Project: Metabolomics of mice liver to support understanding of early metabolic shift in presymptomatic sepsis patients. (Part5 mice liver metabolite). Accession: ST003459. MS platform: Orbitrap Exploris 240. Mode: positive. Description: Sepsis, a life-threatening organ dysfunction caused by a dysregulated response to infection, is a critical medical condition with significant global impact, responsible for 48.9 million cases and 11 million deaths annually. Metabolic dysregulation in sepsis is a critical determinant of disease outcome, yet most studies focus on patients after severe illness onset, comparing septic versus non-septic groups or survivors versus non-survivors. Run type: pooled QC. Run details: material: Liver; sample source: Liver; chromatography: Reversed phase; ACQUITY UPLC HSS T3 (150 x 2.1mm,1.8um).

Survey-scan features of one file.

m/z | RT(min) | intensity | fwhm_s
811.300 | 7.18 | 8.1e5 | 3
811.801 | 7.18 | 7.3e5 | 3
688.887 | 7.18 | 7.0e5 | 3
782.786 | 7.18 | 6.5e5 | 3
378.239 | 7.18 | 6.4e5 | 3
806.059 | 7.18 | 6.2e5 | 3
69.045 | 7.18 | 5.7e5 | 151
599.380 | 7.18 | 5.5e5 | 3
659.956 | 7.18 | 4.5e5 | 3
395.227 | 7.18 | 4.5e5 | 3
645.250 | 7.18 | 4.5e5 | 3
699.879 | 7.18 | 4.4e5 | 3
973.558 | 7.18 | 4.2e5 | 3
695.830 | 7.18 | 3.6e5 | 3
724.394 | 7.18 | 3.5e5 | 5
777.531 | 7.18 | 3.5e5 | 4
702.490 | 7.18 | 2.9e5 | 4
811.134 | 7.18 | 2.4e5 | 3
790.549 | 7.18 | 2.2e5 | 3
164.984 | 7.18 | 1.6e5 | 47
210.110 | 7.18 | 1.4e5 | 7
672.784 | 7.20 | 1.2e6 | 3
839.979 | 7.20 | 1.2e6 | 5
696.391 | 7.20 | 1.2e6 | 3
672.183 | 7.20 | 9.0e5 | 3
685.969 | 7.20 | 8.9e5 | 3
789.873 | 7.20 | 7.0e5 | 2
756.750 | 7.20 | 6.8e5 | 3
685.253 | 7.20 | 6.6e5 | 3
672.985 | 7.20 | 6.5e5 | 3
806.439 | 7.20 | 6.3e5 | 4
698.412 | 7.20 | 6.2e5 | 3
711.188 | 7.20 | 6.1e5 | 3
711.088 | 7.20 | 5.8e5 | 3
789.985 | 7.20 | 5.8e5 | 3
710.988 | 7.20 | 5.7e5 | 3
843.222 | 7.20 | 5.1e5 | 3
733.285 | 7.20 | 4.9e5 | 3
733.397 | 7.20 | 4.8e5 | 3
842.971 | 7.20 | 4.6e5 | 4
806.312 | 7.20 | 4.1e5 | 5
808.613 | 7.20 | 3.6e5 | 3
790.430 | 7.20 | 3.6e5 | 3
921.353 | 7.20 | 3.5e5 | 3
782.618 | 7.20 | 3.1e5 | 3
921.500 | 7.20 | 2.6e5 | 5
111.092 | 7.20 | 1.8e5 | 52
116.986 | 7.20 | 1.5e5 | 8
686.391 | 7.21 | 7.7e5 | 4
686.992 | 7.21 | 7.2e5 | 3
588.830 | 7.21 | 7.0e5 | 3
629.031 | 7.21 | 5.8e5 | 2
560.654 | 7.21 | 5.3e5 | 3
560.487 | 7.21 | 4.4e5 | 4
857.735 | 7.21 | 4.2e5 | 3
273.167 | 7.21 | 4.0e5 | 5
643.407 | 7.21 | 3.6e5 | 3
687.193 | 7.21 | 3.4e5 | 3
921.643 | 7.21 | 3.3e5 | 3
117.091 | 7.21 | 2.7e5 | 6
842.723 | 7.21 | 2.5e5 | 4
72.081 | 7.21 | 1.2e5 | 5
858.236 | 7.22 | 1.1e6 | 3
686.591 | 7.22 | 9.5e5 | 3
857.986 | 7.22 | 9.4e5 | 3
686.791 | 7.22 | 8.3e5 | 3
756.626 | 7.22 | 4.0e5 | 5
789.764 | 7.22 | 3.9e5 | 5
630.694 | 7.22 | 3.2e5 | 4
693.666 | 7.22 | 2.9e5 | 5
830.447 | 7.22 | 2.8e5 | 3
693.387 | 7.22 | 2.4e5 | 5
207.159 | 7.22 | 2.1e5 | 4
817.469 | 7.23 | 6.6e5 | 3
808.944 | 7.23 | 5.3e5 | 5
167.107 | 7.23 | 3.9e5 | 14
897.992 | 7.23 | 3.1e5 | 3
211.133 | 7.23 | 2.5e5 | 8
195.099 | 7.23 | 2.0e5 | 5
820.445 | 7.23 | 1.6e5 | 3
710.126 | 7.24 | 1.4e6 | 3
103.039 | 7.24 | 1.1e6 | 3
199.094 | 7.24 | 1.1e6 | 3
709.697 | 7.24 | 1.1e6 | 3
177.112 | 7.24 | 1.1e6 | 3
710.269 | 7.24 | 9.2e5 | 3
839.817 | 7.24 | 8.6e5 | 3
827.645 | 7.24 | 6.4e5 | 3
840.153 | 7.24 | 6.1e5 | 3
720.131 | 7.24 | 5.2e5 | 3
709.553 | 7.24 | 4.8e5 | 4
746.851 | 7.24 | 4.6e5 | 4
710.414 | 7.24 | 4.2e5 | 3
741.698 | 7.24 | 4.2e5 | 3
812.176 | 7.24 | 3.8e5 | 3
649.110 | 7.24 | 3.8e5 | 3
871.328 | 7.24 | 3.2e5 | 5
830.147 | 7.25 | 1.4e6 | 3
356.254 | 7.25 | 1.3e6 | 3
711.985 | 7.25 | 1.1e6 | 3
155.047 | 7.25 | 1.0e6 | 3
711.842 | 7.25 | 1.0e6 | 3
638.877 | 7.25 | 7.7e5 | 3
332.197 | 7.25 | 7.4e5 | 3
711.699 | 7.25 | 6.7e5 | 3
649.361 | 7.25 | 6.3e5 | 3
741.841 | 7.25 | 5.0e5 | 3
741.553 | 7.25 | 4.1e5 | 3
871.159 | 7.25 | 3.7e5 | 3
701.693 | 7.25 | 3.2e5 | 3
101.060 | 7.25 | 3.2e5 | 7
842.324 | 7.25 | 3.0e5 | 3
236.907 | 7.25 | 1.5e5 | 17
75.044 | 7.25 | 1.2e5 | 5
830.648 | 7.26 | 1.4e6 | 3
712.129 | 7.26 | 7.7e5 | 3
861.740 | 7.26 | 7.2e5 | 3
861.490 | 7.26 | 7.1e5 | 4
689.394 | 7.26 | 6.5e5 | 3
829.981 | 7.26 | 4.9e5 | 4
741.983 | 7.26 | 4.8e5 | 3
689.795 | 7.26 | 4.3e5 | 3
842.155 | 7.26 | 2.8e5 | 4
304.894 | 7.26 | 1.6e5 | 7
88.022 | 7.27 | 9.4e5 | 3
179.107 | 7.27 | 7.7e5 | 4
181.071 | 7.27 | 7.2e5 | 3
689.594 | 7.27 | 6.7e5 | 3
163.060 | 7.27 | 6.1e5 | 3
151.112 | 7.27 | 5.1e5 | 4
392.255 | 7.27 | 4.2e5 | 5
862.241 | 7.27 | 3.3e5 | 4
747.431 | 7.27 | 2.8e5 | 3
169.086 | 7.27 | 1.8e5 | 7
203.128 | 7.28 | 7.2e5 | 3
171.102 | 7.28 | 5.6e5 | 3
202.144 | 7.28 | 4.8e5 | 3
798.762 | 7.28 | 4.7e5 | 3
684.799 | 7.28 | 4.4e5 | 3
183.102 | 7.28 | 3.7e5 | 7
223.130 | 7.28 | 3.6e5 | 3
93.070 | 7.28 | 3.0e5 | 3
104.963 | 7.28 | 2.2e5 | 163
684.942 | 7.30 | 8.3e5 | 3
794.448 | 7.30 | 4.1e5 | 3
171.138 | 7.30 | 2.9e5 | 25
163.977 | 7.30 | 2.3e5 | 150
88.076 | 7.31 | 3.5e5 | 189
101.096 | 7.32 | 1.3e6 | 3
195.099 | 7.32 | 5.7e5 | 3
195.138 | 7.32 | 3.4e5 | 5
155.107 | 7.33 | 9.4e5 | 5
781.126 | 7.34 | 1.2e6 | 3
843.980 | 7.34 | 5.8e5 | 5
734.658 | 7.36 | 9.8e5 | 3
839.254 | 7.36 | 9.5e5 | 4
808.419 | 7.36 | 7.3e5 | 5
734.592 | 7.36 | 5.6e5 | 3
783.634 | 7.37 | 1.1e6 | 3
734.532 | 7.37 | 8.4e5 | 3
839.609 | 7.37 | 7.6e5 | 8
734.779 | 7.37 | 6.0e5 | 3
839.314 | 7.38 | 7.8e5 | 5
191.972 | 7.38 | 4.8e5 | 38
183.138 | 7.39 | 9.6e5 | 3
95.085 | 7.39 | 8.7e5 | 3
866.904 | 7.41 | 1.2e6 | 4
225.043 | 7.41 | 1.2e6 | 3
885.478 | 7.41 | 1.1e6 | 4
775.051 | 7.41 | 1.0e6 | 3
841.393 | 7.41 | 8.8e5 | 4
766.991 | 7.43 | 1.2e6 | 4
828.469 | 7.45 | 7.3e5 | 7
746.683 | 7.46 | 1.3e6 | 4
826.685 | 7.46 | 9.1e5 | 5
771.573 | 7.47 | 1.2e6 | 5
723.539 | 7.47 | 1.0e6 | 4
309.227 | 7.47 | 1.0e6 | 5
203.086 | 7.47 | 7.0e5 | 15
798.213 | 7.48 | 1.1e6 | 4
810.598 | 7.48 | 6.9e5 | 5
642.364 | 7.50 | 1.4e6 | 3
703.634 | 7.51 | 9.9e5 | 3
225.043 | 7.54 | 3.3e5 | 9
212.164 | 7.56 | 1.2e6 | 3
158.027 | 7.57 | 9.9e5 | 3
236.072 | 7.57 | 9.6e5 | 3
83.085 | 7.57 | 4.3e5 | 5
197.152 | 7.58 | 5.9e5 | 3
236.162 | 7.58 | 5.5e5 | 3
109.065 | 7.58 | 5.4e5 | 3
347.170 | 7.60 | 1.3e6 | 3
203.128 | 7.62 | 1.4e6 | 3
225.110 | 7.62 | 5.7e5 | 3
185.117 | 7.62 | 4.7e5 | 7
238.179 | 7.62 | 4.0e5 | 5
461.291 | 7.63 | 7.5e5 | 3
527.330 | 7.64 | 8.4e5 | 3
381.254 | 7.65 | 1.2e6 | 3
820.454 | 7.66 | 1.3e6 | 3
205.143 | 7.66 | 1.2e6 | 3
223.133 | 7.66 | 1.2e6 | 3
683.212 | 7.66 | 1.0e6 | 3
819.652 | 7.66 | 8.9e5 | 3
205.122 | 7.66 | 5.9e5 | 3
241.141 | 7.66 | 5.8e5 | 3
186.149 | 7.66 | 5.3e5 | 4
201.148 | 7.66 | 3.1e5 | 6
169.122 | 7.66 | 2.7e5 | 3
257.222 | 7.67 | 1.4e6 | 2
144.138 | 7.67 | 7.0e5 | 3
315.134 | 7.67 | 6.9e5 | 3
163.075 | 7.69 | 8.1e5 | 3
384.296 | 7.69 | 5.9e5 | 4
367.269 | 7.69 | 5.6e5 | 3
381.298 | 7.70 | 2.8e5 | 5
170.118 | 7.70 | 2.7e5 | 9
353.266 | 7.70 | 2.7e5 | 5
271.190 | 7.70 | 2.3e5 | 3
209.154 | 7.71 | 3.0e5 | 5
322.915 | 7.71 | 2.7e5 | 3
205.086 | 7.71 | 2.5e5 | 7
217.122 | 7.72 | 9.6e5 | 3
299.062 | 7.73 | 1.4e6 | 3
273.110 | 7.73 | 6.9e5 | 3
378.212 | 7.74 | 1.3e6 | 3
495.224 | 7.74 | 1.2e6 | 3
199.181 | 7.75 | 4.7e5 | 4
246.222 | 7.75 | 4.2e5 | 3
107.049 | 7.76 | 1.5e6 | 2
298.178 | 7.76 | 1.4e6 | 3
243.195 | 7.76 | 1.2e6 | 4
177.055 | 7.76 | 1.1e6 | 3
227.212 | 7.76 | 9.4e5 | 3
242.211 | 7.76 | 9.3e5 | 3
95.086 | 7.76 | 7.8e5 | 5
249.149 | 7.76 | 6.9e5 | 3
109.101 | 7.77 | 1.1e6 | 4
235.133 | 7.77 | 4.5e5 | 6
236.907 | 7.77 | 3.2e5 | 74
241.178 | 7.78 | 5.1e5 | 3
255.158 | 7.78 | 4.5e5 | 7
155.107 | 7.80 | 5.3e5 | 23
332.161 | 7.81 | 2.0e5 | 23
346.222 | 7.82 | 8.1e5 | 3
191.164 | 7.82 | 5.0e5 | 5
219.138 | 7.82 | 3.7e5 | 5
101.060 | 7.82 | 2.1e5 | 5
264.055 | 7.83 | 8.9e5 | 3
304.894 | 7.83 | 4.1e5 | 76
183.138 | 7.83 | 3.0e5 | 8
123.117 | 7.83 | 2.2e5 | 39
240.196 | 7.84 | 4.8e5 | 4
215.164 | 7.84 | 4.5e5 | 6
212.164 | 7.84 | 1.8e5 | 5
265.104 | 7.85 | 1.1e6 | 3
170.154 | 7.85 | 7.6e5 | 3
237.157 | 7.85 | 7.2e5 | 3
81.070 | 7.85 | 6.0e5 | 3
308.170 | 7.85 | 5.9e5 | 3
137.132 | 7.85 | 3.1e5 | 3
100.076 | 7.85 | 2.4e5 | 12
317.243 | 7.86 | 5.9e5 | 3
237.147 | 7.86 | 4.4e5 | 6
185.154 | 7.86 | 2.4e5 | 3
167.107 | 7.86 | 2.1e5 | 88
485.811 | 7.87 | 9.6e5 | 5
534.255 | 7.88 | 9.7e5 | 3
348.990 | 7.88 | 7.0e5 | 3
350.987 | 7.88 | 6.6e5 | 3
254.994 | 7.88 | 5.9e5 | 3
98.984 | 7.88 | 4.7e5 | 3
176.989 | 7.88 | 4.2e5 | 3
268.238 | 7.88 | 1.8e5 | 3
153.127 | 7.89 | 1.8e5 | 4
244.206 | 7.90 | 4.0e5 | 3
189.073 | 7.93 | 1.3e6 | 76
197.154 | 7.93 | 2.8e5 | 20
202.180 | 7.94 | 6.5e5 | 3
242.212 | 7.94 | 4.9e5 | 3
266.139 | 7.94 | 4.8e5 | 3
620.292 | 7.95 | 7.7e5 | 3
361.327 | 7.95 | 6.9e5 | 20
369.384 | 7.95 | 3.8e5 | 16
269.174 | 7.95 | 2.0e5 | 17
169.086 | 7.96 | 1.3e5 | 3
225.149 | 7.97 | 1.3e6 | 3
396.274 | 7.97 | 3.4e5 | 3
194.115 | 7.97 | 2.2e5 | 70
203.128 | 7.97 | 2.0e5 | 8
116.107 | 7.97 | 1.5e5 | 3
139.148 | 7.98 | 1.4e6 | 3
81.070 | 7.98 | 1.3e6 | 3
179.107 | 7.98 | 6.6e5 | 3
97.101 | 7.98 | 5.6e5 | 3
309.204 | 7.98 | 4.8e5 | 5
177.127 | 7.98 | 4.7e5 | 4
90.977 | 7.98 | 3.9e5 | 75
187.148 | 7.98 | 3.2e5 | 3
205.159 | 7.98 | 2.9e5 | 6
277.179 | 7.98 | 2.7e5 | 5
217.143 | 7.98 | 1.7e5 | 6
267.925 | 7.98 | 1.6e5 | 54
169.122 | 7.98 | 1.5e5 | 33
301.141 | 7.98 | 1.3e5 | 8
183.078 | 7.98 | 1.3e5 | 5
427.317 | 7.99 | 3.7e5 | 3
376.298 | 8.00 | 5.8e5 | 20
213.149 | 8.00 | 3.3e5 | 8
71.086 | 8.00 | 1.4e5 | 5
225.196 | 8.01 | 1.4e6 | 3
209.154 | 8.01 | 1.3e6 | 3
228.269 | 8.01 | 9.2e5 | 3
285.206 | 8.01 | 3.3e5 | 5
181.122 | 8.01 | 3.2e5 | 5
384.274 | 8.01 | 3.1e5 | 5
339.215 | 8.01 | 2.4e5 | 3
87.077 | 8.01 | 2.4e5 | 26
213.185 | 8.01 | 2.1e5 | 14
241.143 | 8.01 | 1.9e5 | 3
295.190 | 8.02 | 4.5e5 | 3
318.281 | 8.02 | 4.2e5 | 3
355.246 | 8.02 | 3.2e5 | 3
267.195 | 8.02 | 2.9e5 | 16
297.243 | 8.02 | 2.5e5 | 4
307.188 | 8.02 | 2.4e5 | 3
279.232 | 8.02 | 1.7e5 | 3
174.128 | 8.02 | 1.3e5 | 64
85.065 | 8.02 | 1.3e5 | 16
299.062 | 8.04 | 4.0e5 | 7
198.185 | 8.04 | 3.9e5 | 3
313.077 | 8.04 | 2.0e5 | 5
249.148 | 8.04 | 1.6e5 | 7
133.086 | 8.04 | 1.5e5 | 47
117.091 | 8.04 | 1.4e5 | 14
287.233 | 8.05 | 1.8e5 | 3
173.078 | 8.05 | 1.5e5 | 49
333.300 | 8.05 | 1.4e5 | 51
288.290 | 8.06 | 9.9e5 | 6
258.206 | 8.06 | 3.0e5 | 3
222.112 | 8.06 | 2.0e5 | 51
227.201 | 8.07 | 6.5e5 | 4
210.185 | 8.07 | 2.8e5 | 3
217.106 | 8.07 | 1.8e5 | 44
302.269 | 8.08 | 1.4e6 | 3
446.254 | 8.08 | 9.4e5 | 3
437.193 | 8.08 | 8.2e5 | 3
381.298 | 8.08 | 7.6e5 | 15
119.086 | 8.08 | 7.5e5 | 3
319.175 | 8.08 | 3.9e5 | 3
173.154 | 8.08 | 3.9e5 | 5
460.270 | 8.08 | 3.7e5 | 3
281.138 | 8.08 | 3.4e5 | 3
184.170 | 8.08 | 3.4e5 | 3
223.169 | 8.08 | 2.9e5 | 28
115.112 | 8.08 | 2.3e5 | 4
488.301 | 8.08 | 2.1e5 | 3
685.436 | 8.08 | 1.5e5 | 43
186.149 | 8.08 | 1.5e5 | 43
616.177 | 8.09 | 8.5e5 | 3
219.138 | 8.09 | 8.3e5 | 3
272.222 | 8.09 | 3.1e5 | 3
271.188 | 8.09 | 3.1e5 | 5
215.164 | 8.09 | 1.5e5 | 7
254.211 | 8.10 | 3.9e5 | 6
341.305 | 8.10 | 2.4e5 | 12
237.148 | 8.10 | 1.2e5 | 5
230.248 | 8.11 | 7.3e5 | 3
214.253 | 8.11 | 4.7e5 | 4
217.122 | 8.11 | 3.3e5 | 3
71.086 | 8.11 | 1.4e5 | 30
283.188 | 8.12 | 3.4e5 | 3
225.128 | 8.12 | 2.8e5 | 3
193.159 | 8.12 | 2.2e5 | 7
129.055 | 8.13 | 8.5e5 | 3
189.112 | 8.13 | 8.1e5 | 3
253.180 | 8.13 | 4.7e5 | 6
143.070 | 8.13 | 4.2e5 | 3
111.044 | 8.13 | 2.8e5 | 3
331.217 | 8.13 | 2.8e5 | 4
382.300 | 8.13 | 1.9e5 | 13
450.825 | 8.13 | 1.8e5 | 55
243.195 | 8.13 | 1.8e5 | 8
226.217 | 8.13 | 1.7e5 | 3
377.301 | 8.13 | 1.6e5 | 15
153.091 | 8.13 | 1.5e5 | 46
295.227 | 8.13 | 1.2e5 | 9
249.146 | 8.14 | 8.3e5 | 3
706.328 | 8.14 | 4.6e5 | 3
177.127 | 8.14 | 3.8e5 | 5
135.117 | 8.14 | 3.7e5 | 4
253.141 | 8.14 | 3.0e5 | 4
153.127 | 8.14 | 2.9e5 | 4
200.237 | 8.14 | 2.6e5 | 3
149.133 | 8.14 | 2.3e5 | 3
115.075 | 8.14 | 1.4e5 | 8
217.068 | 8.14 | 1.3e5 | 38
97.065 | 8.14 | 1.3e5 | 8
221.117 | 8.16 | 1.4e6 | 3
278.209 | 8.16 | 1.3e6 | 3
